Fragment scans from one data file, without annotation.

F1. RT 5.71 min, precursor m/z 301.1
#mass/charge|abundance
301.2|9999
217.4|4318
239.1|4184
301.2|3667
195.1|1767
169.2|1610
185.2|1416
242.1|1274
238.7|964
76.4|959

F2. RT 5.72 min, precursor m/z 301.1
#mass/charge|abundance
301.2|9999
239.1|3596
195.1|3364
164.9|3083
301.2|2595
229.1|2290
78.8|1999
146.3|1858
185.2|1839
176.6|1711

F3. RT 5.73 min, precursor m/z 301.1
#mass/charge|abundance
301.2|9999
239.1|7143
195.1|4379
217.4|3879
169.2|3139
185.2|1560
301.2|1201
286.2|1161
164.9|1066
242.1|1055

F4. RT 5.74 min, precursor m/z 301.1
#mass/charge|abundance
221.3|9999
212.4|7958
136.9|7890
112.2|7372
166.9|7280
179.5|7236
75.3|7201
74.4|6474

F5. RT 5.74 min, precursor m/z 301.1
#mass/charge|abundance
301.2|9999
239.1|9823
195.1|9457
217.4|3676
169.2|2812
164.9|2138
185.2|1644
57.0|1474
151.1|1444
301.0|1428

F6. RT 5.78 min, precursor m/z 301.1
#mass/charge|abundance
301.2|9999
167.1|5356
239.1|4941
242.1|4846
122.5|4804
51.3|4531
108.9|4345
136.2|4340
167.5|4172
72.2|4157

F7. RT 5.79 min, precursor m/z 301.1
#mass/charge|abundance
136.9|9999
284.7|7870
249.3|7802
190.5|7797
154.5|7636
73.3|7475
122.6|7465
259.0|7035
64.3|6957

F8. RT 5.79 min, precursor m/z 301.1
#mass/charge|abundance
239.1|9999
301.2|9516
195.1|7719
217.4|3403
164.9|3327
169.2|2739
185.2|2345
149.1|2320
127.1|1959
69.0|1892

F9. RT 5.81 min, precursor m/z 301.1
#mass/charge|abundance
301.2|9999
169.2|2763
167.1|2744
242.1|2602
57.0|2442
126.0|2309
170.9|2291
221.3|2230
243.1|2042
80.5|1844

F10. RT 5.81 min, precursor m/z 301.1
#mass/charge|abundance
221.3|9999
151.8|8588
136.9|8349
170.7|6567
57.0|6176
109.6|6157
51.4|6083
103.2|5595
57.4|5458

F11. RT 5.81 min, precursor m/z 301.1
#mass/charge|abundance
301.2|9999
239.1|8871
195.1|7514
217.4|3681
169.2|3266
127.1|3181
217.4|2942
57.0|2898
164.9|2883
185.2|2849

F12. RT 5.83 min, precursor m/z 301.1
#mass/charge|abundance
229.1|9999
221.3|2107
272.2|1985
185.1|1816
57.0|1759
164.3|1505
171.1|1374
166.0|1343
180.9|1326
257.4|1293

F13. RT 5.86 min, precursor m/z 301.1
#mass/charge|abundance
229.1|9999
221.3|8861
57.0|7778
136.9|7729
87.7|6298
69.5|5673
163.1|5590
212.4|5571
215.5|5375
59.6|5273

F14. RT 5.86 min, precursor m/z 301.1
#mass/charge|abundance
239.1|9999
195.1|7485
301.2|7470
217.3|2934
185.2|2685
229.1|2290
169.2|1979
127.1|1915
167.1|1839
164.9|1634

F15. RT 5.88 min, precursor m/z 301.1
#mass/charge|abundance
221.3|9999
91.5|5976
96.4|5956
77.3|5615
84.3|5473
80.9|5424
80.8|5336
56.7|5039

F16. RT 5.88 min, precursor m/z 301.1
#mass/charge|abundance
239.1|9999
301.2|7255
195.1|5546
185.2|2920
169.2|2605
217.4|2517
167.1|1852
164.9|1847
57.0|1841
127.1|1570

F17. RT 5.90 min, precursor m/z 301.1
#mass/charge|abundance
239.1|9999
195.1|7074
301.2|5292
217.4|5053
169.2|2702
185.2|2438
217.4|2292
57.0|1367
74.5|1241
114.1|1191

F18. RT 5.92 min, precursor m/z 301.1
#mass/charge|abundance
221.3|9999
118.5|8881
70.0|8022
126.2|7314
96.2|7284
52.2|6904
125.3|6616

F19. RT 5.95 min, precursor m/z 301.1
#mass/charge|abundance
57.0|9999
221.3|9628
105.5|7831
111.6|7787
191.4|7704
93.7|7426
176.4|7167
77.0|6542
89.6|6503

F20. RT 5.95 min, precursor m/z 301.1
#mass/charge|abundance
239.1|9999
195.1|7758
301.2|6689
169.2|5497
217.4|2929
167.1|2282
127.1|2201
151.1|1589
217.3|1567
57.0|1535

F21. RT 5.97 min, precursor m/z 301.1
#mass/charge|abundance
239.1|9999
169.2|6733
195.1|6093
301.2|5224
217.4|3840
185.2|3686
57.0|1725
217.4|1481
164.9|1311
80.9|1286

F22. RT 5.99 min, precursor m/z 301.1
#mass/charge|abundance
69.0|9999
143.5|9032
108.9|8857
64.1|8671
128.1|8520
97.4|8261
179.1|8124
260.5|8085
272.4|8027
83.8|7734

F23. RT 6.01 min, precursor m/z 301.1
#mass/charge|abundance
126.0|9999
301.2|9901
167.1|9701
136.9|9076
221.3|8642
57.0|7455
169.2|7280
239.1|6791
152.9|4965
89.6|4365

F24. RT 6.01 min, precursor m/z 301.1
#mass/charge|abundance
57.0|9999
123.1|7050
136.0|6957
119.8|6591
94.4|6479
177.5|5981
134.5|5561

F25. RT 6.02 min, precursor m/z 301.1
#mass/charge|abundance
239.1|9999
169.2|5180
195.1|4946
301.2|4565
217.4|4511
127.1|2254
167.1|1739
185.2|1501
57.0|1271
225.7|1260

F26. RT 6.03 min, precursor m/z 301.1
#mass/charge|abundance
167.1|9999
169.2|9730
242.1|9721
221.3|8803
185.2|6889
57.0|6147
136.9|5253
232.1|4926
222.7|4606
97.2|4589

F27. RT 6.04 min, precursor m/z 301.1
#mass/charge|abundance
239.1|9999
195.1|5478
301.2|5180
169.2|3303
217.4|2861
185.2|2256
167.1|2076
217.3|1959
127.1|1798
57.0|1549

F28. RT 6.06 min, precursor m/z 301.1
#mass/charge|abundance
185.2|9999
167.1|9613
239.1|4460
57.0|3813
221.3|3769
169.2|3581
301.2|2998
69.0|2988
170.1|2780
126.1|2624

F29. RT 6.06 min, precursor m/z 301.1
#mass/charge|abundance
221.3|9999
57.0|7480
249.0|5654
136.9|5107
86.0|5092
198.0|5073
199.9|4990
148.5|4780
95.8|4631
69.6|4218

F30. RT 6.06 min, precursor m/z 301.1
#mass/charge|abundance
239.1|9999
301.2|6713
195.1|4897
169.2|4880
167.1|3667
185.2|3547
217.4|2191
57.0|2007
127.1|1672
164.9|1629

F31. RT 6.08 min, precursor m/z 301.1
#mass/charge|abundance
167.1|9999
239.1|5297
301.2|4748
169.2|4262
173.0|3581
136.9|3332
185.2|3198
102.9|3144
221.3|3047
246.4|2876

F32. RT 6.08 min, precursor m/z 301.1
#mass/charge|abundance
57.0|9999
220.3|5781
136.9|5727
249.7|5429
173.0|5312
136.6|5244
88.1|5224
98.3|5200
109.9|5141
96.1|4960

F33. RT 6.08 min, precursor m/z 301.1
#mass/charge|abundance
239.1|9999
195.1|5829
185.2|4724
169.2|4665
301.2|4440
217.4|4348
151.1|2490
167.1|2276
127.1|1616
211.1|1609

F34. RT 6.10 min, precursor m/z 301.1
#mass/charge|abundance
239.1|9999
169.2|7294
195.1|7084
217.4|3718
185.2|2820
301.2|2785
164.9|2519
127.1|2341
57.0|2210
217.4|2164

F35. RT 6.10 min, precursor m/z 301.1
#mass/charge|abundance
185.2|9999
167.1|9071
221.3|7392
169.2|6318
126.0|6264
57.0|5449
277.8|5297
54.8|5009
140.3|4941
80.2|4902

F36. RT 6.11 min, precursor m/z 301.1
#mass/charge|abundance
221.3|9999
119.0|6025
81.1|5698
53.4|5239
68.3|5073
85.3|5039
65.3|5024
57.5|4865
76.0|4606
89.8|4536

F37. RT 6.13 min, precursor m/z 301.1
#mass/charge|abundance
169.2|9999
167.1|8691
185.2|8339
69.0|7382
57.0|6684
114.8|6122
163.6|5737
230.3|5405
93.7|5302
103.2|5288

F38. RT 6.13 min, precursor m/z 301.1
#mass/charge|abundance
57.0|9999
221.3|9818
136.9|7963
180.2|6303
105.6|6254
166.8|6103
197.9|5771
110.9|5717
66.2|5693
81.9|5322

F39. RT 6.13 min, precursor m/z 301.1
#mass/charge|abundance
239.1|9999
195.1|7641
217.4|4587
169.2|3955
185.2|2311
301.2|2147
127.1|1669
57.0|1640
167.1|1394
149.1|1380

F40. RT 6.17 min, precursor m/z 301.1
#mass/charge|abundance
239.1|9999
167.1|8656
301.2|8647
126.0|6591
221.3|6533
169.2|5864
228.5|5654
101.8|5112
59.2|4890
69.0|4609

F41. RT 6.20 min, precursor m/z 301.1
#mass/charge|abundance
221.3|9999
126.0|7167
96.4|6987
72.5|6293
77.7|6030
57.0|5839
77.0|5488

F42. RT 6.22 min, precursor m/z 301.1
#mass/charge|abundance
169.2|9999
167.1|9110
57.0|4133
185.2|3469
239.1|3374
221.3|3261
188.0|2968
106.4|2834
301.2|2619
221.3|2409

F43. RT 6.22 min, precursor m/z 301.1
#mass/charge|abundance
57.0|9999
93.3|8451
87.2|8280
100.0|7909
208.8|7626
261.7|7577
70.9|7558
259.4|6879
69.0|6591

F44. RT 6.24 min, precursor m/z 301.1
#mass/charge|abundance
169.2|9999
57.0|8783
126.0|8153
167.1|7983
239.1|7167
242.1|6845
136.9|6440
221.3|5576
51.9|4824
269.1|4807

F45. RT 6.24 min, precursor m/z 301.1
#mass/charge|abundance
221.3|9999
57.0|7895
126.0|6425
123.3|5698
147.0|5278
192.2|5258
69.0|4904
78.7|4885
86.6|4775
50.9|4719

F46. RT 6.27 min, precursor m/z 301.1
#mass/charge|abundance
221.3|9999
186.2|5454
89.9|5258
58.6|5102
111.8|5082
70.2|4948
65.1|4519

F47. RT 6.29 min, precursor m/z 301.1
#mass/charge|abundance
167.1|9999
169.2|3525
195.1|2998
221.3|2959
57.0|2301
69.0|2145
84.6|1926
82.5|1826
57.9|1799
120.0|1759

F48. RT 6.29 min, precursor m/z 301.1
#mass/charge|abundance
221.3|9999
57.0|9325
242.3|6713
146.1|6235
94.8|6137
220.5|6118
54.3|5864

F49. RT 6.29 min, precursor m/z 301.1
#mass/charge|abundance
239.1|9999
195.1|7612
169.2|5751
217.4|5473
185.2|4372
57.0|1936
301.2|1546
127.1|1433
211.1|1399
164.9|1387

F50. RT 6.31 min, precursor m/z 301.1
#mass/charge|abundance
169.2|9999
57.0|5117
167.1|4907
69.0|4257
239.1|3986
242.1|3772
185.2|3676
136.9|3269
69.9|2946
165.1|2893

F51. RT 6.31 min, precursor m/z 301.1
#mass/charge|abundance
69.0|9999
66.5|8510
57.0|8476
129.3|7983
100.5|7821
119.7|7641
107.1|7343
65.0|7153
67.7|6987
64.8|6830

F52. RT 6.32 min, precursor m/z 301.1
#mass/charge|abundance
239.1|9999
195.1|6425
169.2|4231
217.4|3742
185.2|1991
57.0|1946
127.1|1764
164.9|1328
301.0|1283
167.1|1221

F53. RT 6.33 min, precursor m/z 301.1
#mass/charge|abundance
167.1|9999
169.2|5815
57.0|4892
185.2|4516
239.1|3603
126.0|3069
195.1|2900
289.4|2636
91.4|2614
175.8|2390

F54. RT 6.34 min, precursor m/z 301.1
#mass/charge|abundance
239.1|9999
195.1|6777
169.2|5082
167.1|1993
301.2|1775
127.1|1610
151.1|1571
185.2|1510
221.3|1346
221.3|1242

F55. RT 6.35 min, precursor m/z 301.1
#mass/charge|abundance
239.1|9999
195.1|5976
169.2|5024
185.2|3552
217.4|3200
167.1|3098
127.1|1457
57.0|1412
52.2|1074
171.1|1072

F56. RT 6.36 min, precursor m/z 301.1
#mass/charge|abundance
167.1|9999
169.2|4311
57.0|3840
221.3|3772
185.2|3645
239.1|3401
126.0|3244
73.0|3003
246.8|2722
61.9|2534

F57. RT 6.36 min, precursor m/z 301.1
#mass/charge|abundance
57.0|9999
221.3|8612
64.5|7631
175.4|6713
53.5|6293
265.8|6269
243.2|6127
86.6|6005
93.3|5766
59.9|5507

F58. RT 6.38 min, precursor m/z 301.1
#mass/charge|abundance
185.2|9999
116.9|6244
57.0|6205
167.1|5878
221.3|4709
169.2|4670
239.1|4416
126.0|4167
155.6|3515
219.7|3252

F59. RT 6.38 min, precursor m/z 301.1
#mass/charge|abundance
143.2|9999
51.3|9545
68.1|9032
152.7|9008
76.6|8964
59.3|7924
62.1|7743

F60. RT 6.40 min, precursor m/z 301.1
#mass/charge|abundance
167.1|9999
169.2|9491
239.1|7934
185.2|7846
126.0|6684
221.3|6479
57.0|6059
171.1|4980
127.5|4709
107.3|4148

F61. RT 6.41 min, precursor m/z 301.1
#mass/charge|abundance
156.3|9999
57.0|9950
147.3|9486
221.3|9135
69.1|8564
50.0|8319
95.4|8227
116.0|7831
84.1|7743
55.1|7187

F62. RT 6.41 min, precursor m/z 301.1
#mass/charge|abundance
239.1|9999
195.1|7734
169.2|5888
217.4|3623
185.2|3459
127.1|1705
167.1|1634
211.1|1546
151.1|1312
301.0|1252

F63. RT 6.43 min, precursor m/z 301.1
#mass/charge|abundance
167.1|9999
169.2|3979
185.2|3459
126.0|2780
171.1|2680
135.9|2580
123.3|2425
294.0|2269
107.6|2230
150.6|2207

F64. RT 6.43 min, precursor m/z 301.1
#mass/charge|abundance
57.0|9999
221.3|8388
120.7|8119
280.5|7182
70.6|7099
103.5|6742
137.6|6669
127.4|6542
51.7|6396
56.0|6279

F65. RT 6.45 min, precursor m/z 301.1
#mass/charge|abundance
169.2|9999
167.1|5224
185.2|4787
57.0|4768
239.1|4069
126.0|3672
301.2|3369
211.1|3361
69.0|3269
221.3|3125

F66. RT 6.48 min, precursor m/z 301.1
#mass/charge|abundance
221.3|9999
57.0|6825
114.0|5732
135.9|5732
78.7|5556
95.9|5161
51.6|4992

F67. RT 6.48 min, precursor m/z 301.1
#mass/charge|abundance
239.1|9999
195.1|6684
169.2|5268
185.2|4658
127.1|4377
217.4|3798
167.1|3557
57.0|1855
151.1|1482
301.2|1399

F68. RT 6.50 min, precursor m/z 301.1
#mass/charge|abundance
221.3|9999
57.0|8520
120.3|8017
275.6|7670
221.3|7665
233.3|7568
194.8|7548
247.3|7162
227.9|7089
93.1|6825

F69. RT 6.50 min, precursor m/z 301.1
#mass/charge|abundance
239.1|9999
195.1|5644
169.2|4724
217.4|4606
185.2|4243
167.1|1507
151.1|1164
271.8|1157
301.0|1049
193.4|1037

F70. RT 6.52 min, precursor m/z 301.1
#mass/charge|abundance
239.1|9999
195.1|6562
169.2|5815
185.2|4714
217.4|3996
301.0|2102
151.1|1882
127.1|1429
57.0|1306
69.0|1288

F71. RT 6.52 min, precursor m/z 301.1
#mass/charge|abundance
167.1|9999
239.1|8759
221.3|4038
169.2|3776
126.0|3601
57.0|3432
185.2|2673
83.5|2303
110.5|2276
75.0|2031

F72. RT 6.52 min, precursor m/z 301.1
#mass/charge|abundance
221.3|9999
218.6|9965
149.0|9340
116.9|9037
87.2|7499
50.7|6406
57.0|6308

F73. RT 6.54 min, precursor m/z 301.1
#mass/charge|abundance
167.1|9999
126.0|5551
185.2|4997
171.1|4128
221.3|3867
69.0|3178
236.8|2766
301.0|2707
267.6|2688
217.0|2475

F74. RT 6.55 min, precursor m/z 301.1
#mass/charge|abundance
221.3|9999
176.2|8056
116.9|7529
165.0|7192
65.6|6855
292.1|6611
61.5|6293

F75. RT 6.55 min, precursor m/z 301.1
#mass/charge|abundance
239.1|9999
195.1|6269
217.4|4958
185.2|4006
169.2|2514
57.0|2046
167.1|1982
127.1|1960
151.1|1704
116.9|1454

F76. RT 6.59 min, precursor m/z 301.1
#mass/charge|abundance
167.1|9999
185.2|4963
169.2|4480
116.9|3654
57.0|3386
242.1|2788
126.0|2588
59.4|2328
136.8|2284
57.8|2242

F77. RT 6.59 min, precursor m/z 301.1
#mass/charge|abundance
126.0|9999
221.3|8910
122.7|8730
69.0|8085
63.4|7934
79.9|7851
88.0|7382
80.6|7304
53.2|7157
56.9|6821

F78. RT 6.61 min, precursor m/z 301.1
#mass/charge|abundance
167.1|9999
185.2|5600
239.1|4931
169.2|4345
116.9|3711
57.0|3481
301.0|3308
221.3|3300
144.6|2842
67.8|2768

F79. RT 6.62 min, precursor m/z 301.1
#mass/charge|abundance
221.3|9999
116.9|9872
57.0|9828
198.7|7201
292.4|6640
112.7|6396
133.7|5629
51.4|5600
66.1|5209
53.2|5165

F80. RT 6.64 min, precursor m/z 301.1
#mass/charge|abundance
57.0|9999
267.0|9379
55.0|7533
155.1|7387
54.2|7211
67.9|6996
58.8|6269

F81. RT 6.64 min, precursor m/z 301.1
#mass/charge|abundance
239.1|9999
169.2|7406
217.4|6879
195.1|6835
185.2|4785
127.1|3029
57.0|2590
301.2|1955
301.0|1911
116.9|1647

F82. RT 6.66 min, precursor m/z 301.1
#mass/charge|abundance
167.1|9999
169.2|4836
221.3|2619
99.1|2248
154.5|2185
273.1|2143
180.4|2124
57.0|2068
76.9|2037
205.0|2002

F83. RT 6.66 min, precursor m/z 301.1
#mass/charge|abundance
116.9|9999
159.3|5576
235.0|5473
76.0|5131
257.8|4887
81.8|4680
82.5|4323

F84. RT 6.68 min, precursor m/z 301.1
#mass/charge|abundance
167.1|9999
169.2|8944
301.0|6894
116.9|6782
57.0|6777
221.3|6664
250.6|5400
150.0|5322
183.1|5297
138.9|5283

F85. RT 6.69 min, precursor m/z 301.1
#mass/charge|abundance
116.9|9999
221.3|8485
126.0|7250
142.2|6274
99.5|5995
68.3|5410
69.0|4985

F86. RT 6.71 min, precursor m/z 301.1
#mass/charge|abundance
116.9|9999
169.2|4631
221.3|4055
185.2|3984
167.1|3711
239.1|2842
234.8|2522
212.3|2424
110.4|2365
105.0|2114

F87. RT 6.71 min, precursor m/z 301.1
#mass/charge|abundance
116.9|9999
57.0|7978
144.0|5185
58.3|4724
175.4|4575
130.2|4240
54.5|4028

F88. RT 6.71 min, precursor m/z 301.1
#mass/charge|abundance
239.1|9999
195.1|7157
217.4|6215
169.2|4506
185.2|2243
301.2|2140
301.0|2040
116.9|1848
69.0|1637
167.1|1571

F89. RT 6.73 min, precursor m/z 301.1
#mass/charge|abundance
116.9|9999
169.2|5019
301.0|3908
167.1|3720
221.3|2846
138.3|2815
203.1|2771
65.9|2614
57.0|2578
53.1|2544

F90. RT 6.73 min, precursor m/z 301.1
#mass/charge|abundance
116.9|9999
221.3|6318
145.0|4855
297.4|4758
80.3|4658
208.9|4462
138.7|4399
147.4|4343
86.6|4333
53.4|4260

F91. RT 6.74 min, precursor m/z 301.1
#mass/charge|abundance
239.1|9999
195.1|6410
217.4|5727
169.2|2795
116.9|1941
167.1|1886
242.1|1719
185.2|1667
57.0|1544
301.2|1433

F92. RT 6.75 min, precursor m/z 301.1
#mass/charge|abundance
116.9|9999
239.1|8002
167.1|6157
221.3|6010
301.0|4689
131.3|4343
216.5|4306
233.0|4287
261.1|4069
89.9|4057

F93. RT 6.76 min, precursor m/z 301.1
#mass/charge|abundance
239.1|9999
217.4|7402
195.1|6450
169.2|6288
301.0|5956
116.9|2374
127.1|2201
301.2|2090
167.1|1960
176.1|1716

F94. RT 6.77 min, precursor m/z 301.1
#mass/charge|abundance
301.0|9999
116.9|8832
167.1|8359
239.1|8193
169.2|7973
221.3|7397
85.8|7299
219.4|7055
258.3|7045
57.0|6782

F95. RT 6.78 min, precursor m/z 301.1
#mass/charge|abundance
116.9|9999
221.3|6957
178.1|5829
104.2|5170
80.0|5048
118.6|4953
200.4|4819
96.3|4687
58.6|4548

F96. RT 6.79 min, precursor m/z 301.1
#mass/charge|abundance
57.0|9999
116.9|7519
167.1|7397
126.0|6547
68.0|6205
301.0|6069
130.5|5698
86.2|5292
230.5|5292
66.4|5122

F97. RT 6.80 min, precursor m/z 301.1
#mass/charge|abundance
116.9|9999
221.3|4069
275.5|3452
85.1|2544
126.0|2541
87.0|2355
70.6|2350

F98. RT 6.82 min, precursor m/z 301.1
#mass/charge|abundance
116.9|9999
204.1|9394
126.0|9218
185.2|8481
133.7|7577
61.3|7446
57.0|7114
60.1|6850

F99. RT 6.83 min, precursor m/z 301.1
#mass/charge|abundance
221.3|9999
116.9|9281
115.6|6176
107.8|5502
145.8|5483
135.5|5385
222.9|5165
168.9|4809
53.2|4692

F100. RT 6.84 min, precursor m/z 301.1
#mass/charge|abundance
116.9|9999
221.3|9252
62.8|7489
169.2|7319
250.6|6733
301.0|6635
80.5|6464
96.9|6420
185.2|6220
66.7|6025

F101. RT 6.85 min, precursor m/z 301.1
#mass/charge|abundance
217.4|9999
239.1|8871
301.0|8442
195.1|4426
169.2|3640
185.2|2763
57.1|2197
91.2|2135
57.8|1966

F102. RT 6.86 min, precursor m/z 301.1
#mass/charge|abundance
221.3|9999
116.9|9950
301.0|8080
229.0|7680
82.3|7553
259.1|7358
248.7|6713
85.9|6415
209.1|6371
93.9|6269

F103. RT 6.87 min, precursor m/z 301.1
#mass/charge|abundance
217.4|9999
301.0|4790
239.1|4775
195.1|3232
116.9|3176
58.1|2749
96.9|2688
247.6|2614
133.6|2267
50.4|2198

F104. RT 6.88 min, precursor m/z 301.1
#mass/charge|abundance
116.9|9999
221.3|9950
301.0|8232
151.5|8002
121.4|7582
61.3|6786
188.4|6786
64.6|6269
56.2|5829

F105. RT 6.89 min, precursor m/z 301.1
#mass/charge|abundance
217.4|9999
239.1|4670
116.9|3735
169.2|3069
301.0|2588
195.1|2247
217.4|2121
55.5|2115
242.5|2008
182.9|1826

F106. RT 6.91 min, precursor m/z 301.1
#mass/charge|abundance
221.3|9999
166.1|6450
167.6|6054
85.3|5917
143.5|5888
120.9|5839
67.8|5805
82.9|5366
98.8|5288
98.7|5234

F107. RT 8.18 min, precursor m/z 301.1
#mass/charge|abundance
239.1|9999
221.3|8578
301.0|8271
169.2|7900
132.3|5497
115.9|5126
163.3|4587
105.8|4482
67.2|4377
100.9|4316

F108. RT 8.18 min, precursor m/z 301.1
#mass/charge|abundance
239.1|9999
195.1|6030
217.4|5493
301.0|4702
188.9|4509
169.2|2307
151.1|1550
57.0|1528
217.4|1401
171.5|1293

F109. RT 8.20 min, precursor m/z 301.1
#mass/charge|abundance
239.1|9999
195.1|5927
169.2|2573
185.2|2500
217.4|1782
217.4|1345
57.0|1236
301.0|1187
188.9|1124
149.1|997

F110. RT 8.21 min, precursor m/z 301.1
#mass/charge|abundance
99.9|9999
116.9|8368
57.0|7192
54.9|4829
83.5|4567
92.1|4533
67.4|4504

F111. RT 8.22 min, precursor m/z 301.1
#mass/charge|abundance
239.1|9999
195.1|7699
169.2|5663
185.2|4204
217.4|3374
127.1|3357
301.0|2917
57.0|1914
167.1|1715
217.3|1648

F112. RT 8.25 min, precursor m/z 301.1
#mass/charge|abundance
169.2|9999
167.1|9237
126.0|5776
185.2|4340
99.9|4318
239.1|3991
57.0|3957
116.9|3274
127.1|2866
142.9|2451

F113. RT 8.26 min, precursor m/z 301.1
#mass/charge|abundance
99.9|9999
57.0|4318
221.3|3532
116.9|2942
115.9|2340
126.0|2337
193.8|1981
56.6|1913
81.3|1867
123.3|1810

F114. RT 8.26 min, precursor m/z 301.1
#mass/charge|abundance
239.1|9999
195.1|6542
169.2|6093
185.2|3442
127.1|2612
57.0|1581
217.4|1500
167.1|1161
126.0|945
211.1|942

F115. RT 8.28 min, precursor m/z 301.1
#mass/charge|abundance
99.9|9999
221.3|3972
57.0|3274
167.1|2773
239.8|2514
258.7|2446
155.1|2223

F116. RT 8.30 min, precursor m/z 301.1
#mass/charge|abundance
57.0|9999
99.9|8407
56.1|6313
221.3|6259
69.0|6108
244.9|5766
181.0|5761
58.2|5361
201.2|5312
74.0|5102

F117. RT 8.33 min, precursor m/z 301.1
#mass/charge|abundance
221.3|9999
56.0|6552
57.0|6518
99.9|5761
127.6|5336
58.3|5039
94.9|4792
71.9|4553
51.3|4321

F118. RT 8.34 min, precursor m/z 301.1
#mass/charge|abundance
167.1|9999
169.2|6127
239.1|4174
221.3|3808
153.1|3474
185.2|3435
127.1|3349
126.0|3332
85.5|3176
221.7|2578
